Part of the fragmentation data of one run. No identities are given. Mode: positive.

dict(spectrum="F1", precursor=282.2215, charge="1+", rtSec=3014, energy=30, Mz=np.array([282.2220, 223.0640, 225.0432, 139.9144, 229.7500, 200.2268, 68.8831, 239.0946, 57.0707, 130.1204]), y=np.array([999, 86, 74, 51, 48, 45, 44, 44, 40, 38]))

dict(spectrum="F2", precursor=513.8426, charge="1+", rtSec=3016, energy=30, Mz=np.array([91.5942, 426.7992, 318.7925, 73.2028, 88.7387]), y=np.array([999, 408, 392, 271, 240]))

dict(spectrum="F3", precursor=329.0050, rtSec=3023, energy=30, Mz=np.array([98.9848, 184.9699, 159.0423, 174.9924, 176.9900, 227.0163, 198.1378, 65.0321, 244.1312, 207.9115]), y=np.array([999, 167, 102, 68, 49, 27, 18, 18, 18, 18]))

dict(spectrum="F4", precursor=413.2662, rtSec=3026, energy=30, Mz=np.array([269.0141, 251.0033, 311.0610, 226.9671, 208.9574, 210.9725, 287.0235, 183.9128, 192.9610, 201.9235, 244.9780, 266.9969, 168.9258, 285.0327, 400.1660, 268.0071, 115.0105]), y=np.array([999, 789, 482, 354, 126, 88, 78, 74, 61, 51, 51, 44, 42, 36, 33, 33, 28]))

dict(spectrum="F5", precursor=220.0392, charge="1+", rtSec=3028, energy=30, Mz=np.array([205.1590, 153.9562, 118.9434, 87.0448, 95.0865, 103.0392, 136.9534, 59.0499, 218.2780, 79.0967, 161.0967, 108.0955, 117.9271]), y=np.array([999, 829, 777, 737, 620, 595, 594, 440, 417, 415, 411, 392, 382]))

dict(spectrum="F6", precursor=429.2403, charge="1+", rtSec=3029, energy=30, Mz=np.array([327.0786, 151.0084, 138.0634, 112.1527, 83.9627, 133.9855, 74.8948]), y=np.array([999, 555, 512, 496, 465, 454, 406]))

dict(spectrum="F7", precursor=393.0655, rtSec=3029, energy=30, Mz=np.array([149.0237, 150.0270, 71.0864, 57.0708, 167.0343, 266.9243, 151.0291, 209.0820, 210.0846, 248.9147, 168.0378, 72.0896, 191.0712, 192.0736, 58.0740, 308.9720, 223.9055, 208.8839, 250.8944, 226.8936, 225.8862, 313.7854]), y=np.array([999, 551, 174, 127, 94, 92, 76, 70, 63, 61, 59, 56, 43, 34, 30, 28, 22, 21, 19, 18, 18, 14]))

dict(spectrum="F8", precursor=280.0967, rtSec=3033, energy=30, Mz=np.array([149.0237, 135.9457, 153.9563, 179.0005, 150.0269, 160.9900, 118.9432, 177.9928, 136.9538, 221.0476, 196.0028, 209.0815, 57.0708, 191.0707, 205.0159, 162.9692, 220.0400, 130.9793, 125.9615, 163.9772, 144.9585, 90.9483, 165.9925, 107.9512, 145.9662, 280.0979, 141.9714, 239.0957, 148.9902, 167.0345, 192.0734, 118.9985, 151.0289, 210.0858, 101.0601, 154.9576]), y=np.array([999, 385, 290, 198, 185, 136, 109, 102, 102, 97, 85, 83, 71, 60, 54, 36, 33, 31, 28, 28, 27, 27, 23, 23, 20, 19, 19, 19, 17, 16, 16, 14, 13, 13, 13, 13]))

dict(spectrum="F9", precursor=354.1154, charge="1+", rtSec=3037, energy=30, Mz=np.array([91.5950, 210.7124, 91.5899, 96.2056, 89.4491, 67.2186, 90.5276, 113.0509, 52.8675, 84.2775, 57.7086, 59.7958, 58.9344, 55.9308]), y=np.array([999, 452, 450, 443, 442, 430, 425, 398, 377, 372, 372, 365, 360, 328]))

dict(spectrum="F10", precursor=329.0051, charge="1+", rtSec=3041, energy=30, Mz=np.array([98.9848, 184.9696, 159.0423, 174.9924, 176.9895, 252.9966, 227.0176, 112.8959, 150.8988, 206.8233, 66.9369, 106.9514, 61.9806]), y=np.array([999, 161, 93, 92, 47, 22, 19, 18, 18, 17, 16, 16, 14]))

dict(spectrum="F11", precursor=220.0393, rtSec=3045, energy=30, Mz=np.array([103.0395, 136.9535, 135.9456, 101.0603, 59.0500, 155.9332, 160.9895, 118.9422, 123.0806]), y=np.array([999, 660, 611, 417, 398, 390, 371, 361, 360]))

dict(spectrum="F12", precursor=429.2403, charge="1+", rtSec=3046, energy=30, Mz=np.array([327.0789, 91.5960, 91.5906, 98.7086, 305.0325, 97.4581, 64.2448, 50.8935]), y=np.array([999, 611, 526, 325, 315, 292, 240, 213]))

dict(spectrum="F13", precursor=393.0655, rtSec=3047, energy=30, Mz=np.array([149.0237, 150.0271, 71.0863, 57.0708, 266.9242, 209.0807, 167.0343, 151.0288, 248.9140, 210.0848, 168.0381, 191.0708, 72.0895, 308.9723, 208.8835, 192.0745, 225.8870, 180.8895, 58.0742, 148.1329, 76.0813, 102.0787, 267.2595, 72.8989, 146.8194, 103.8922]), y=np.array([999, 533, 158, 143, 89, 89, 85, 79, 73, 48, 46, 46, 46, 34, 32, 30, 26, 18, 18, 15, 15, 15, 14, 14, 13, 13]))

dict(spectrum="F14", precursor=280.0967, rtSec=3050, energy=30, Mz=np.array([149.0237, 135.9457, 153.9563, 179.0005, 150.0269, 160.9900, 118.9431, 177.9927, 221.0475, 209.0812, 136.9540, 196.0032, 57.0708, 205.0162, 191.0711, 90.9482, 162.9693, 239.0960, 130.9794, 220.0402, 107.9514, 148.9905, 163.9771, 144.9586, 167.0340, 159.9821, 165.9937, 125.9613, 117.9351, 222.0494, 238.0511, 192.0743, 101.0605, 191.0365, 280.0964, 145.9659]), y=np.array([999, 446, 356, 241, 166, 146, 130, 128, 123, 94, 86, 73, 71, 61, 54, 48, 47, 45, 44, 36, 35, 33, 31, 28, 25, 21, 20, 18, 17, 17, 16, 15, 14, 14, 13, 13]))

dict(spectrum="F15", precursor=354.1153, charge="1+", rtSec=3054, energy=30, Mz=np.array([269.0143, 327.8904, 244.9564, 103.0763, 146.0415]), y=np.array([999, 844, 831, 804, 775]))

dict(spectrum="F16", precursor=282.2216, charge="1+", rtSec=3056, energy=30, Mz=np.array([282.2223, 225.0421, 111.0810, 135.9458, 177.9924, 149.0236, 240.0963, 193.7873, 254.0207, 191.1979]), y=np.array([999, 68, 67, 63, 60, 59, 54, 48, 46, 43]))

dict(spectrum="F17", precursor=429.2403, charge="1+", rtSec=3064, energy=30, Mz=np.array([327.0793, 328.0798, 370.3283, 112.0612, 186.9864]), y=np.array([999, 427, 402, 371, 363]))

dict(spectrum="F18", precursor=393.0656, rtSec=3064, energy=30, Mz=np.array([149.0237, 150.0272, 71.0865, 266.9247, 167.0343, 57.0708, 151.0292, 248.9142, 209.0813, 72.0896, 191.0709, 168.0380, 210.0846, 308.9701, 208.8828, 226.8940, 250.8942, 58.0742, 308.9005, 180.8882, 290.9292, 267.9286, 196.8526, 137.8598, 63.0881, 268.9418, 60.9123]), y=np.array([999, 552, 164, 112, 107, 107, 89, 80, 69, 65, 44, 44, 42, 37, 32, 31, 28, 24, 21, 19, 19, 18, 18, 17, 17, 17, 13]))

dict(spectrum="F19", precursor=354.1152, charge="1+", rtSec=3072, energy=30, Mz=np.array([269.0147, 157.1014, 270.8408, 113.8615, 50.0499]), y=np.array([999, 939, 779, 742, 549]))

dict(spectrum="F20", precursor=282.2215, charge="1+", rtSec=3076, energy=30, Mz=np.array([282.2218, 225.0437, 112.8965, 135.9450, 95.0862, 103.0396, 223.0650, 229.1643]), y=np.array([999, 114, 79, 64, 55, 48, 46, 44]))

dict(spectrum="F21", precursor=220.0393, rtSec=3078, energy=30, Mz=np.array([205.1593, 136.9536, 118.9432, 103.0397, 135.9453, 59.0500, 105.0692, 159.1175, 191.7935, 122.9428, 180.7990, 185.1190, 50.9725]), y=np.array([999, 964, 854, 786, 516, 476, 470, 462, 458, 412, 404, 365, 307]))

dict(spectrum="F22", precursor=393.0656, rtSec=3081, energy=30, Mz=np.array([149.0237, 150.0271, 71.0864, 57.0708, 167.0345, 266.9263, 151.0285, 210.0846, 209.0817, 248.9147, 308.9728, 168.0380, 72.0897, 191.0703, 192.0732, 226.8944, 208.8839, 58.0742, 225.8862, 250.8930, 249.9148, 82.9398, 69.0137]), y=np.array([999, 539, 168, 116, 96, 83, 73, 64, 61, 59, 54, 49, 48, 47, 34, 33, 30, 26, 25, 18, 17, 13, 13]))

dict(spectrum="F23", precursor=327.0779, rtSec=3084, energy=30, Mz=np.array([98.9848, 159.0417, 174.9927, 327.0788, 299.9271, 193.8637]), y=np.array([999, 109, 108, 96, 21, 20]))

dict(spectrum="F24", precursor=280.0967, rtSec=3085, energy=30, Mz=np.array([149.0237, 135.9457, 153.9564, 179.0006, 150.0270, 160.9901, 221.0471, 118.9430, 177.9924, 136.9537, 196.0035, 209.0809, 57.0708, 205.0165, 162.9690, 191.0722, 130.9792, 165.9929, 220.0404, 90.9483, 125.9614, 148.9899, 144.9584, 107.9512, 163.9772, 239.0949, 117.9352, 72.9380, 210.0842, 141.9717, 167.0349, 151.0289, 159.9820, 222.0507, 238.0493, 108.9588]), y=np.array([999, 490, 295, 237, 193, 141, 135, 125, 121, 109, 109, 79, 72, 71, 53, 49, 48, 36, 30, 28, 27, 26, 25, 25, 24, 22, 22, 21, 20, 19, 18, 17, 17, 16, 15, 15]))

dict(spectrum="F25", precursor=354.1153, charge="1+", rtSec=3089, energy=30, Mz=np.array([226.9676, 269.0132, 131.0856, 85.0961]), y=np.array([999, 808, 637, 455]))

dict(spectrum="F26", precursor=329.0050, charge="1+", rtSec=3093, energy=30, Mz=np.array([98.9847, 184.9698, 159.0423, 174.9923, 176.9905, 227.0177, 159.0788, 162.8776, 246.0447, 165.1488, 112.8963, 53.9140]), y=np.array([999, 177, 100, 85, 33, 22, 20, 19, 18, 18, 18, 13]))

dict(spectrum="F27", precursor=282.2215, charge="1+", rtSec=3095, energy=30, Mz=np.array([282.2216, 97.1012, 135.9456, 153.9565, 230.0417, 223.0624, 134.0969, 63.0246, 112.8968, 205.1608, 74.0158, 81.0703, 52.9730]), y=np.array([999, 62, 60, 50, 49, 48, 46, 45, 44, 40, 39, 37, 29]))

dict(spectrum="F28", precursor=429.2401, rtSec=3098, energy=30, Mz=np.array([327.0795, 328.9432, 139.9163, 356.4085, 150.1265, 162.9056, 183.9964, 141.8850, 60.0521]), y=np.array([999, 385, 364, 354, 347, 340, 321, 311, 268]))

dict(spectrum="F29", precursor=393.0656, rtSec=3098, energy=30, Mz=np.array([149.0237, 150.0270, 71.0864, 57.0708, 248.9143, 209.0814, 151.0286, 167.0342, 266.9258, 308.9727, 168.0377, 226.8936, 72.0897, 191.0711, 192.0748, 210.0853, 208.8833, 224.8780, 250.8951, 58.0739, 236.8798, 264.9085]), y=np.array([999, 545, 192, 139, 101, 97, 95, 93, 86, 61, 61, 49, 47, 46, 40, 39, 29, 27, 27, 27, 21, 17]))

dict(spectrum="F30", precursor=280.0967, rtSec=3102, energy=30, Mz=np.array([149.0236, 135.9457, 153.9562, 179.0006, 150.0270, 160.9900, 118.9431, 221.0476, 177.9925, 136.9537, 196.0031, 57.0709, 209.0809, 205.0157, 191.0708, 130.9796, 90.9484, 162.9688, 220.0392, 144.9586, 148.9904, 163.9772, 107.9512, 167.0342, 125.9614, 239.0948, 165.9929, 145.9662, 118.9980, 102.9481, 101.0604, 55.9352, 192.0740, 210.0839, 206.0236, 141.9716]), y=np.array([999, 417, 330, 251, 175, 166, 144, 142, 117, 113, 91, 76, 68, 67, 65, 46, 42, 42, 38, 37, 32, 30, 30, 29, 24, 21, 20, 19, 18, 18, 18, 17, 16, 16, 16, 15]))

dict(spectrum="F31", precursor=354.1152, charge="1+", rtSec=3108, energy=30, Mz=np.array([226.9669, 269.0129, 251.0019, 206.8962, 282.8640, 203.0206]), y=np.array([999, 900, 730, 622, 614, 605]))

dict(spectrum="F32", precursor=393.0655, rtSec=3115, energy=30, Mz=np.array([149.0237, 150.0270, 71.0864, 57.0708, 266.9251, 248.9141, 167.0340, 209.0813, 151.0280, 191.0709, 168.0382, 210.0847, 72.0896, 308.9720, 250.8946, 208.8835, 226.8938, 265.9172, 312.3560, 192.0742, 202.8561, 58.0741, 107.8516]), y=np.array([999, 596, 153, 150, 143, 97, 94, 92, 77, 56, 53, 49, 49, 48, 46, 38, 34, 26, 18, 18, 15, 15, 13]))

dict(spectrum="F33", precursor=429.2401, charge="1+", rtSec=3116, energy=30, Mz=np.array([327.0790, 91.5903, 313.6422, 194.5481, 59.9705, 271.5563, 56.1519, 65.5777, 61.6248]), y=np.array([999, 776, 434, 432, 413, 365, 355, 347, 307]))

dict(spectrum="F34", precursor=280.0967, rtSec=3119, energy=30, Mz=np.array([149.0237, 135.9456, 153.9563, 179.0006, 150.0269, 221.0478, 160.9899, 118.9431, 177.9926, 205.0164, 136.9536, 196.0032, 57.0708, 209.0812, 191.0708, 130.9789, 162.9696, 90.9483, 220.0397, 239.0954, 163.9771, 144.9582, 165.9926, 167.0347, 148.9903, 141.9711, 107.9512, 125.9614, 280.0973, 180.0037, 101.0601, 191.0368, 238.0505, 117.9358, 159.9821, 151.0294]), y=np.array([999, 441, 323, 223, 158, 136, 134, 115, 104, 98, 91, 81, 75, 68, 54, 43, 40, 37, 36, 31, 31, 26, 25, 25, 24, 24, 24, 23, 19, 19, 17, 17, 17, 16, 16, 15]))

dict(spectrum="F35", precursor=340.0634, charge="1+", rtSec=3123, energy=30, Mz=np.array([236.9509, 213.9232, 119.0967, 231.9346, 107.1263, 269.0151, 230.2437, 188.0464, 92.0563, 112.8964]), y=np.array([999, 931, 608, 595, 537, 521, 518, 513, 504, 495]))

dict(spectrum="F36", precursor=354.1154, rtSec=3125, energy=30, Mz=np.array([91.5924, 226.9671, 270.8691, 90.6854, 78.5383, 80.3110, 58.4640, 108.1968, 73.6385, 57.1506]), y=np.array([999, 650, 537, 386, 311, 305, 290, 287, 277, 265]))

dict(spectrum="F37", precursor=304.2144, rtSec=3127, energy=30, Mz=np.array([111.1174, 69.0707, 112.1207, 199.1696, 71.0499, 70.0741, 55.0551, 89.0606]), y=np.array([999, 280, 74, 70, 21, 13, 12, 10]))

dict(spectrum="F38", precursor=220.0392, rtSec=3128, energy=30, Mz=np.array([205.1588, 135.9459, 136.9537, 87.0448, 203.1442, 118.9431, 103.0398, 137.9232, 179.0006, 175.0867, 160.9906, 142.1593, 101.0601, 181.1819, 57.9041, 102.9811, 59.9941]), y=np.array([999, 827, 711, 658, 583, 506, 490, 371, 357, 343, 323, 320, 303, 301, 292, 270, 258]))

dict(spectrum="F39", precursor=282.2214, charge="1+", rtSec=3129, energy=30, Mz=np.array([282.2221, 225.0440, 135.9458, 112.8960, 194.2159, 243.0958, 165.9946]), y=np.array([999, 86, 53, 46, 46, 43, 43]))

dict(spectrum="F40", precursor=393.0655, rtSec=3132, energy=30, Mz=np.array([149.0237, 150.0270, 71.0863, 57.0708, 167.0341, 266.9246, 248.9145, 151.0286, 209.0818, 168.0382, 72.0896, 308.9720, 191.0704, 226.8943, 210.0852, 250.8946, 225.8873, 208.8837, 58.0742, 192.0743, 65.0393, 216.2018, 264.9084, 250.9297, 59.0497, 72.9542, 79.9633]), y=np.array([999, 502, 174, 156, 111, 103, 80, 77, 67, 55, 51, 49, 44, 40, 37, 36, 36, 29, 27, 22, 20, 18, 17, 16, 14, 14, 13]))

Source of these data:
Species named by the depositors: Reticulitermes speratus
Mass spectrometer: Q Exactive
Sample: sex: male; isolate: PKMC_MT548; organism: Reticulitermes speratus; tissue: Primary king midgut content
